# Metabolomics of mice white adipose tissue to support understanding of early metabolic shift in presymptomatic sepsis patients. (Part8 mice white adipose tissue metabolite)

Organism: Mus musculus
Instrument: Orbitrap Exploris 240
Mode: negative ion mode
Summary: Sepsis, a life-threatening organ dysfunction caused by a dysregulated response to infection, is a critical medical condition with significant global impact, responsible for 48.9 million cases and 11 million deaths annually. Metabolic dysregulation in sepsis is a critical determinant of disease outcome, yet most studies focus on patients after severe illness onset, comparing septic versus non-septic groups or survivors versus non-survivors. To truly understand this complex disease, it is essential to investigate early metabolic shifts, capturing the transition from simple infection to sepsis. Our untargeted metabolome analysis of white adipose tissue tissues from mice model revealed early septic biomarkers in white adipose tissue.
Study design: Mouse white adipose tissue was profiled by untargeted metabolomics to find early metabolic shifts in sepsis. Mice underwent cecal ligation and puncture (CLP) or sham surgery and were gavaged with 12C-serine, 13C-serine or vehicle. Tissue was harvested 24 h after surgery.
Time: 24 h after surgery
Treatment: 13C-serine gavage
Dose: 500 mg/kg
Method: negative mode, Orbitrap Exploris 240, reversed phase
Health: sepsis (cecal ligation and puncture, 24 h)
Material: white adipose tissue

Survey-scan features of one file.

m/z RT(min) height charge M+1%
171.879 1.34 6.5e4 - -
283.856 1.34 6.3e4 - -
238.875 1.34 6.1e4 - -
346.944 1.34 5.8e4 - -
283.939 1.34 5.6e4 - -
148.879 1.34 5.1e4 - -
159.860 1.34 3.4e4 - -
100.934 1.36 9.3e4 - -
306.083 1.36 3.9e4 - -
345.864 1.36 3.1e4 - -
187.890 1.36 3.0e4 - -
172.830 1.37 1.2e5 - -
227.931 1.37 8.6e4 - -
110.976 1.37 8.5e4 - -
102.934 1.37 7.3e4 - -
174.829 1.37 5.7e4 - -
337.888 1.37 3.1e4 - -
149.918 1.37 3.1e4 - -
191.073 1.38 1.6e5 - -
256.059 1.38 1.3e5 - -
168.836 1.38 1.2e5 - -
161.004 1.38 1.1e5 - -
235.962 1.38 1.0e5 - -
335.888 1.38 7.7e4 - -
481.818 1.38 5.3e4 - -
118.993 1.38 5.1e4 - -
258.056 1.38 4.3e4 - -
339.838 1.39 1.3e5 1 26
300.040 1.39 1.2e5 - -
207.009 1.39 8.9e4 - -
315.085 1.39 6.8e4 - -
166.029 1.39 6.7e4 - -
92.920 1.39 6.2e4 - -
264.925 1.39 5.3e4 - -
130.875 1.39 5.2e4 - -
262.924 1.39 3.5e4 - -
261.926 1.39 3.5e4 - -
311.843 1.39 3.2e4 - -
258.927 1.39 3.1e4 - -
180.973 1.40 1.4e5 - -
206.103 1.40 1.2e5 - -
138.907 1.40 8.9e4 - -
146.082 1.40 8.3e4 - -
182.897 1.40 7.4e4 - -
174.865 1.40 4.9e4 - -
246.955 1.40 4.4e4 - -
153.900 1.40 4.2e4 - -
360.082 1.40 3.6e4 - -
124.886 1.40 3.3e4 - -
185.845 1.41 1.2e5 - -
238.858 1.41 9.3e4 - -
138.860 1.41 5.9e4 - -
240.855 1.41 5.7e4 - -
248.887 1.41 4.1e4 - -
254.976 1.42 1.2e5 - -
197.890 1.42 5.2e4 - -
273.900 1.42 4.8e4 - -
208.970 1.42 4.0e4 - -
183.905 1.42 3.8e4 - -
229.892 1.44 1.0e5 - -
237.924 1.44 1.0e5 - -
263.872 1.44 8.7e4 - -
265.869 1.44 5.8e4 - -
257.837 1.44 5.7e4 - -
221.860 1.44 5.4e4 - -
218.866 1.44 4.2e4 - -
226.981 1.44 3.8e4 - -
255.934 1.44 3.3e4 - -
234.761 1.44 3.3e4 - -
277.877 1.44 2.8e4 - -
232.764 1.46 4.9e4 - -
177.845 1.46 4.4e4 - -
160.061 1.47 1.2e5 - -
256.059 1.47 5.3e4 - -
201.802 1.47 4.5e4 - -
126.874 1.47 4.2e4 - -
382.921 1.47 3.5e4 - -
344.947 1.48 1.3e5 1 11
259.816 1.48 6.4e4 - -
334.076 1.48 6.0e4 - -
354.976 1.48 5.0e4 - -
308.971 1.48 5.0e4 - -
380.924 1.48 4.3e4 - -
319.000 1.48 3.0e4 - -
247.962 1.50 3.6e4 - -
189.870 1.51 1.4e5 - -
165.844 1.51 1.2e5 - -
123.878 1.51 1.1e5 - -
275.907 1.51 1.0e5 - -
145.881 1.51 5.6e4 - -
283.856 1.51 5.6e4 - -
179.842 1.51 5.5e4 - -
203.844 1.51 5.4e4 - -
191.867 1.51 3.9e4 - -
159.860 1.51 3.3e4 - -
238.875 1.53 1.4e5 - -
228.846 1.53 1.3e5 - -
159.869 1.53 1.0e5 - -
148.879 1.53 1.0e5 - -
178.880 1.53 9.7e4 - -
230.843 1.53 8.3e4 - -
210.879 1.53 5.3e4 - -
240.872 1.53 5.3e4 - -
149.887 1.53 5.2e4 - -
218.817 1.53 4.9e4 - -
180.879 1.53 4.4e4 - -
220.814 1.53 4.3e4 - -
150.876 1.53 3.5e4 - -
242.852 1.53 3.4e4 - -
445.053 1.54 1.5e5 - -
289.923 1.54 9.6e4 - -
193.877 1.54 5.7e4 - -
184.856 1.54 3.1e4 - -
101.941 1.55 1.6e5 - -
143.935 1.55 1.5e5 - -
297.955 1.55 1.4e5 - -
154.947 1.55 1.1e5 - -
248.904 1.55 1.1e5 - -
159.894 1.55 1.0e5 - -
133.907 1.55 9.9e4 - -
156.895 1.55 8.6e4 - -
91.912 1.55 8.5e4 - -
190.888 1.55 8.3e4 - -
164.895 1.55 7.7e4 - -
161.894 1.55 7.6e4 - -
196.941 1.55 7.5e4 - -
197.940 1.55 6.8e4 - -
200.933 1.55 5.6e4 - -
220.909 1.55 5.4e4 - -
274.985 1.55 4.9e4 - -
184.890 1.55 4.2e4 - -
187.889 1.55 4.0e4 - -
185.947 1.55 3.2e4 - -
142.947 1.55 2.8e4 - -
162.893 1.56 1.6e5 - -
160.893 1.56 1.2e5 - -
229.987 1.56 6.4e4 - -
158.893 1.56 5.5e4 - -
146.931 1.56 4.9e4 - -
188.888 1.56 4.8e4 - -
192.890 1.56 4.6e4 - -
87.009 1.56 4.5e4 - -
210.885 1.56 4.1e4 - -
317.931 1.56 3.9e4 - -
299.871 1.56 3.0e4 - -
117.936 1.56 3.0e4 - -
161.926 1.56 2.9e4 - -
254.015 1.57 1.4e5 - -
335.942 1.57 1.4e5 - -
191.020 1.57 1.0e5 - -
129.019 1.57 9.6e4 - -
287.002 1.57 9.6e4 - -
111.009 1.57 9.2e4 - -
327.910 1.57 7.9e4 - -
142.999 1.57 7.7e4 - -
281.905 1.57 7.7e4 - -
112.988 1.57 7.2e4 - -
319.878 1.57 6.1e4 - -
435.867 1.57 5.4e4 - -
306.989 1.57 5.1e4 - -
71.014 1.57 5.1e4 - -
351.861 1.57 5.1e4 - -
208.986 1.57 4.9e4 - -
178.885 1.57 4.5e4 - -
353.858 1.57 4.3e4 - -
113.989 1.57 3.9e4 - -
338.891 1.57 3.8e4 - -
297.874 1.57 3.4e4 - -
307.903 1.57 3.4e4 - -
188.913 1.57 3.0e4 - -
85.029 1.57 3.0e4 - -
290.088 1.58 1.1e5 - -
272.934 1.58 2.9e4 - -
166.018 1.59 1.1e5 - -
115.004 1.61 3.1e4 - -
221.902 1.61 2.8e4 - -
429.997 1.62 1.4e5 - -
467.971 1.62 8.8e4 - -
455.102 1.62 7.4e4 - -
501.951 1.62 6.2e4 - -
503.948 1.62 6.0e4 - -
377.086 1.62 5.1e4 - -
440.026 1.63 7.9e4 1 45
431.994 1.63 4.4e4 - -
217.902 1.66 3.2e4 - -
232.764 1.72 3.4e4 - -
494.790 1.73 5.7e4 - -
511.793 1.74 9.5e4 - -
155.910 1.74 4.8e4 - -
125.899 1.74 4.2e4 - -
246.965 1.74 3.6e4 - -
611.718 1.74 3.0e4 - -
227.901 1.75 2.9e4 - -
129.867 1.76 1.6e5 - -
153.913 1.76 1.3e5 - -
133.907 1.76 1.1e5 - -
213.873 1.76 1.1e5 - -
293.885 1.76 9.7e4 - -
465.787 1.76 9.5e4 1 35
171.879 1.76 4.5e4 - -
